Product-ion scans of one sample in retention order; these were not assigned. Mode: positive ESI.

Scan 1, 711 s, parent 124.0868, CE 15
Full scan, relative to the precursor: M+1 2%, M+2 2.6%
124.0872:999 66.0710:482 88.9936:388 58.0798:265 51.9513:233 75.0257:233 71.9841:224 73.9403:224 107.8860:207 85.9713:206 109.0655:198 108.0311:195 79.0153:190 106.8888:172 112.9828:146 95.9525:138 66.0389:129 69.0744:129 108.9187:129 122.0911:129

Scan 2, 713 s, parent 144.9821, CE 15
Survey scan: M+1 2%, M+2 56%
103.9542:999 106.0366:354 105.9518:231 106.0429:231 134.8557:215

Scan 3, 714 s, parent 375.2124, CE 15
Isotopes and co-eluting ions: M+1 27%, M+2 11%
255.2336:999 133.0660:428 347.1574:349 293.1851:301 336.2540:270 168.8773:238 240.0378:238

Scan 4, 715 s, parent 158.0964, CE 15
77.0394:999 131.0714:843 132.0545:803 141.0655:656 158.0992:648 158.0938:539 119.0681:500

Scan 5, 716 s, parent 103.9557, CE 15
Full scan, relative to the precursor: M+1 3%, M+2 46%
85.0276:999 85.9176:897 72.0296:845 96.0088:819 53.9495:717 78.9533:692 50.9713:589 82.9880:512 62.0733:487 99.1367:487

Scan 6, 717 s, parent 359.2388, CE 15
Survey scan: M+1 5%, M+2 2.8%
359.2417:999 198.0788:292 96.0660:226 148.1111:161 313.1982:106 297.9909:100 72.0983:91 314.7718:91 93.0702:85 119.0899:75 135.8343:75

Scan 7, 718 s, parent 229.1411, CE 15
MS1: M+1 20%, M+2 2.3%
170.0930:999 146.0973:890 189.1116:890 185.0980:818 174.1258:799 191.1210:708 176.1070:581 213.8929:581 161.1095:545 172.0859:527 119.0098:509 187.0943:471 132.0689:454 212.1209:454 216.1088:436 109.0759:418 214.0920:418 129.0702:400 148.1096:400 201.1202:400 149.0813:381 100.9551:363 177.1400:363 124.0983:345 175.1281:342 122.0956:327 150.0847:309 159.0930:309 162.1052:309 101.9532:272 134.0684:272 128.0605:254

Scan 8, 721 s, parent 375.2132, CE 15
299.1867:999 302.1896:928 361.8741:892 375.2148:892 192.7957:821 277.1166:821 370.1938:821 154.9724:785 219.0652:785 101.1171:678 189.0497:606 338.8187:500

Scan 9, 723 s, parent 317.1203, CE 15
223.1244:999 292.8746:948 194.0740:922 234.1598:640 229.1485:589 74.0299:564 232.1279:436 184.9853:410 249.1230:359

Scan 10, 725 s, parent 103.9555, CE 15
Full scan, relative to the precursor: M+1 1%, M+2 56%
80.4566:999

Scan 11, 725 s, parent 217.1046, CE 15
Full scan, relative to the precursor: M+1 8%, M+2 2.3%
135.0677:999 115.0555:811 175.1107:492 176.0838:420 140.0946:405 131.0627:376 110.0761:371 177.1090:362 94.0387:348 189.0696:348 69.8813:319 158.1000:290 63.9248:275 145.0801:275 217.1062:231 174.0989:217 175.1252:217 178.1319:217 202.0996:217

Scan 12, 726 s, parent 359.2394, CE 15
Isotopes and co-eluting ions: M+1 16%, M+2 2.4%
359.2422:999 292.8187:272 359.2341:255 290.1666:231 133.0696:165 269.3046:99 349.7605:95 290.3307:91 192.0200:86 298.1689:78 280.0196:74 76.0299:58

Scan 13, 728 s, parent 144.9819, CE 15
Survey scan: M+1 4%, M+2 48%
103.0560:999 103.9557:821 56.9118:378 92.0533:222 72.9440:211 104.0578:155

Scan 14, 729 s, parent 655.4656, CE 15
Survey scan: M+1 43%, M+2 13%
439.2102:999 269.2456:819 645.9505:659 313.2791:619 201.9344:599 232.2864:599 200.8940:559 454.2235:539 386.7562:519 450.5396:519 537.1676:519 386.9813:500 546.1862:500 434.4971:480 456.5364:480 577.5095:460 450.1337:440 507.9883:440 298.2860:400 550.8634:400 272.9389:380 625.9539:380 642.5613:380 166.9454:360 434.8635:340 435.6760:340 203.9155:320 242.9184:320 473.0401:320 655.4651:320 502.2102:300 264.9678:280 494.2313:280 622.7724:280

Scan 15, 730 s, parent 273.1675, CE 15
273.1668:999 175.1254:458 174.0996:343 117.0721:291 140.0485:260 161.1118:239 171.1216:229 173.1929:229 228.1292:219 174.0913:205 162.9372:204 87.0621:198 226.8947:198 229.1437:187 254.2471:177 229.1680:175 227.0199:166 202.1182:156

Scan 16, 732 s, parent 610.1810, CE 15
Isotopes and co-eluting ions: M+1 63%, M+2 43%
355.0698:999 266.9987:708 281.0482:331 221.0841:242 357.0691:209 268.0000:164 610.1786:130 282.0502:127 147.0666:113 356.0745:101 400.9837:94 73.0465:92 415.0392:82 326.9624:72 268.9992:65 489.0599:62 227.2613:57 222.0883:56 416.0370:49 267.9935:47 313.1658:44 581.5107:42 223.0846:41 259.1619:40 565.6775:40 587.2297:39 174.8564:37 362.9712:37 408.3109:34 513.2371:34 517.2094:34 356.0602:34 602.3344:34 326.9688:33 464.7335:33 507.4928:33

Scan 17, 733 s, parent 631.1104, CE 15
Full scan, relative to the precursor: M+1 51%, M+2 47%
631.1101:999 343.3270:370 431.8505:242 555.7737:230 551.3458:226 271.0224:214 373.9331:201 449.4087:193 122.9247:191 377.6779:189 323.9232:181 145.0560:168 262.0275:164 541.9955:148 506.0798:144 544.5034:144 627.7513:136 338.0186:131 257.2066:123 443.3568:123 531.8921:119 354.6830:115 398.7574:115 444.0944:111 335.2576:107 513.8889:107 624.6742:107 395.4233:103 377.2137:99 501.0198:99 286.9687:94 350.0781:94 499.7211:94 541.6541:94 160.0638:90 179.1954:90

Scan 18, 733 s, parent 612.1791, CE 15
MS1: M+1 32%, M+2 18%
282.0534:999 267.9981:876 328.9599:778 401.9842:719 355.0734:702 356.0683:590 403.9724:582 355.0637:542 147.0685:509 402.9848:492 403.9128:482 359.0743:443 282.0432:439 266.9972:433 221.0835:423 341.0142:423 599.5865:423 147.0627:414 565.7593:413 491.0714:403 357.0699:398 275.0951:384 89.0606:364 117.0910:364 535.2140:354 192.0138:344 356.0850:344 283.0430:325 513.1145:305 357.0610:291 109.0070:285 136.9615:276 493.7306:276 566.4359:276 226.9071:266 242.9283:266

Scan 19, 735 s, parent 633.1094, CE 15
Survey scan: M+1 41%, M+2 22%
633.1147:999 178.0016:887 376.2885:508 429.0705:497 337.2719:438 599.4901:426 286.8925:378 553.2727:378 501.3844:367 628.1920:343 269.2361:296 491.7549:296 296.9391:284 356.1749:284 448.8473:284 278.9282:272 478.4800:248 385.1898:225 107.0038:213 150.9765:213 132.9844:201 188.1612:201 265.0401:201 483.5564:201 532.6439:189 202.9136:177 423.7115:177 463.3460:177 587.3087:177 587.8140:177 391.8266:165

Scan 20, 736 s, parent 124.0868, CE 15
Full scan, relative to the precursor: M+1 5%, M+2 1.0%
124.0850:999 101.9129:702 82.9565:675 68.9577:526 108.8475:526 98.8966:500 97.9403:458 115.8609:432 112.8937:376 72.0630:351 65.9122:338 106.9434:324 68.0445:322 84.0810:297 53.9555:270 107.0606:270 109.0856:257 75.0072:243 72.9234:230 105.9562:203 107.8597:189

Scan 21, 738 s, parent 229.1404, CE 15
149.0887:999 148.0865:956 156.0790:739 213.1056:717 172.0890:695 145.0902:543 173.1068:500 210.0957:478 172.9943:434 132.0777:413 174.0947:413 144.0791:391 147.0875:391 104.0500:388 116.0586:348 136.0855:348 211.1460:326

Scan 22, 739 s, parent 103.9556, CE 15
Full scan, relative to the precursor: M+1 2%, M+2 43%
64.9006:999 77.0435:529 58.0448:470 87.1140:464 58.0712:450 77.0097:411 54.0009:392 71.8841:392 51.9442:353 65.0142:348 64.9220:333 82.9287:329 60.9077:294 61.9951:294 78.0743:294 90.0717:294 66.9797:274

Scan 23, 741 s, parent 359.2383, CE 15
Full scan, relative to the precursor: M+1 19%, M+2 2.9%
359.2400:999 316.1185:104 79.0554:87 205.1319:84 146.0797:82 119.0835:79 171.0793:67 251.1604:65 177.0887:62 203.0121:56 315.1440:56 238.1095:53 198.0233:51 272.9314:45 259.0804:42

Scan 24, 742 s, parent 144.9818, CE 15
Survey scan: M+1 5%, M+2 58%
132.0670:999 103.9561:872 105.9527:742 100.0758:581 130.0638:309 93.0562:272

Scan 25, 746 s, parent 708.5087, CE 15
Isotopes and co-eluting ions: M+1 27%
663.4493:999 551.3243:746 495.2630:726 607.3883:593 439.2003:424 663.4615:395 608.3889:393 496.2683:356 664.4506:353 552.3369:266 552.3223:193 440.2019:163 553.3256:142 383.1443:110 496.2540:103 384.1451:100 441.2126:92 678.1839:76 438.6549:64 383.1337:59 513.4803:57 240.9076:55 642.5537:49 600.4798:45 609.3868:44 616.0840:44 440.2141:42 576.9796:42 383.9819:40 575.0325:38 614.6478:38 708.5001:37 616.0673:37 327.0712:36 439.1743:36 439.2261:36

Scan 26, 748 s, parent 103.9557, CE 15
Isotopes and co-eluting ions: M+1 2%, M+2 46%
95.8793:999 94.8952:508 74.0374:456 54.8935:369 74.9846:354 90.0405:354 50.9570:339 73.0353:323 50.0232:262 89.1253:262 54.9542:246 53.0241:215

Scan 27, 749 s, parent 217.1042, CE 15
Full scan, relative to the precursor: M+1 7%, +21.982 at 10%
160.0792:999 129.0677:896 143.0720:691 145.1037:691 134.1010:588 189.1208:514 115.0548:455 70.0663:426 135.0651:382 139.0321:323 173.0819:323 182.0555:323 188.0720:294 79.0307:293 186.0884:279 183.1394:277 109.0749:250 120.0841:250 131.0627:250 128.0629:235 163.1032:235 132.0704:220 175.1037:220

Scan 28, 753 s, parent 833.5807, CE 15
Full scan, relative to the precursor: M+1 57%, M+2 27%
833.5872:999 638.7199:120 430.7249:108 540.3673:96 605.1888:89 711.0400:85 645.3276:75 418.3409:67 617.9849:67 312.0284:66 277.8423:64 390.2427:64 831.7141:61 277.2173:60 176.9920:56 190.9103:56 415.2429:56 298.1455:54 303.8140:54 413.2918:54 761.4512:52 610.8250:50 555.1166:48 695.1760:46 773.4571:46 205.2353:44 258.7396:44 402.4251:44 549.3483:44 595.2991:42 693.2493:42 418.2531:40 276.3271:39 304.7488:39 549.4691:39 560.5864:39

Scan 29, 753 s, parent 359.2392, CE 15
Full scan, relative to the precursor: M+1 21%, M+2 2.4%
359.2367:999 241.2592:108 330.0981:95 148.9612:93 199.0867:69 166.0696:66 346.1496:59 273.1422:51 264.8963:49 303.1134:44 303.1343:44 166.0806:42 353.6978:42 253.8817:39 301.2592:39

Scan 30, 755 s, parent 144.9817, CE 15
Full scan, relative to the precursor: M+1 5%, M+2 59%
105.9548:999 133.1553:905 86.0942:452 116.0559:283

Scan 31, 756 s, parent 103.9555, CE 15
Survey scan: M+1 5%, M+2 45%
69.9256:999 56.0508:886 82.1127:755 52.0664:600 52.0483:551 57.0472:551 76.0267:517

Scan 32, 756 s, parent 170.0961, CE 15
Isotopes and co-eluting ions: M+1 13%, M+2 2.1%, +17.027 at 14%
93.0563:999 100.0825:947 170.0945:872 118.0650:769 153.1867:743 142.0492:718 128.0617:691 158.0997:617 132.0655:487 93.0603:454 158.0927:434

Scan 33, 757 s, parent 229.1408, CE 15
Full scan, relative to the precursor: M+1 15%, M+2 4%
173.1064:999 188.1122:938 193.1330:836 142.0706:795 214.0655:795 184.1138:734 229.1417:673 174.0912:591 187.0973:591 189.1416:591 119.0883:571 150.1051:571 174.1251:571 213.2572:530 108.0683:510 132.0668:510 144.0563:510 172.0871:510 183.0788:489 119.0597:447 148.0916:367 145.0870:341 126.1005:326 133.0583:326 159.0907:306 169.9184:306 215.1022:306 120.0814:285 202.1381:285

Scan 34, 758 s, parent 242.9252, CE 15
142.1226:999 124.0878:500 149.0830:500 160.1004:416 129.0677:380 141.1000:345 215.0732:333 148.1713:274 136.0782:226 170.0661:226 132.0632:214 206.1239:166

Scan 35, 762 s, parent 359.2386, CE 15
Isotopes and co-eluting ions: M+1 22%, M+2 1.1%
359.2366:999 188.1046:203 247.9099:180 353.9178:123 268.2984:107 187.1061:81 302.1412:81 187.0133:73 258.0932:69 332.2659:65 146.1391:58 198.1186:58

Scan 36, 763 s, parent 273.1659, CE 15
273.1695:999 121.1002:643 136.0851:609 180.0792:554 234.1507:390 122.0810:344 196.1087:333 93.0730:306 163.0962:218 161.1088:195 107.0712:184 207.1048:184 120.0834:172 176.1069:172 180.0739:105

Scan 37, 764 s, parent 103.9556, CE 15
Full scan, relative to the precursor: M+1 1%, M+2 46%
64.9610:999 78.9868:999 52.0553:777 64.9931:710 70.0787:636 55.8946:599 90.9977:599 86.8657:444 87.0042:444 97.9122:390 70.0472:377 98.0593:373 63.9898:333 64.9761:333 73.9453:333 95.9763:333 91.8782:311

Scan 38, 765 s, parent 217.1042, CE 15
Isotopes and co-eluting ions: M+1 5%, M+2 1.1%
67.0404:999 148.0874:756 161.1093:737 186.0922:718 177.0904:680 190.0858:680 146.0599:548 135.0930:538 176.1435:529 149.1132:525 217.1075:503 204.0815:491 147.0705:416 208.0596:416 117.0577:397 161.1260:397 129.0646:359 201.1145:359 203.1181:359 177.0478:340 151.1028:302 188.1038:302 133.0190:283 137.0867:283 149.0988:283 184.0845:283 128.0628:265 135.0880:247 217.1033:193

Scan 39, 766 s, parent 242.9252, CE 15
157.0902:999 129.0679:755 227.1210:707 158.0915:633 216.1497:609 229.1803:609 136.0729:536 123.0747:512 163.1017:486 187.0910:463 188.0820:414 145.1032:390 202.1472:390 172.1185:366 195.0633:366 191.1260:341

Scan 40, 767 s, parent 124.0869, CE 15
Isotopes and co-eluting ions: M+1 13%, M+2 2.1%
60.0504:999 124.0886:999 110.9256:803 105.0235:705 105.1151:666 108.9645:646 50.0136:588 77.9905:490 101.9364:470 116.0007:470 119.0835:470 86.0238:450 116.9910:431 85.1029:392 95.9686:392 74.9651:372 87.0076:372 92.0739:372 50.9792:352 50.0310:313 81.0423:313 64.9394:274 95.0154:274 95.0624:274

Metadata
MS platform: Waters SYNAPT G2-S
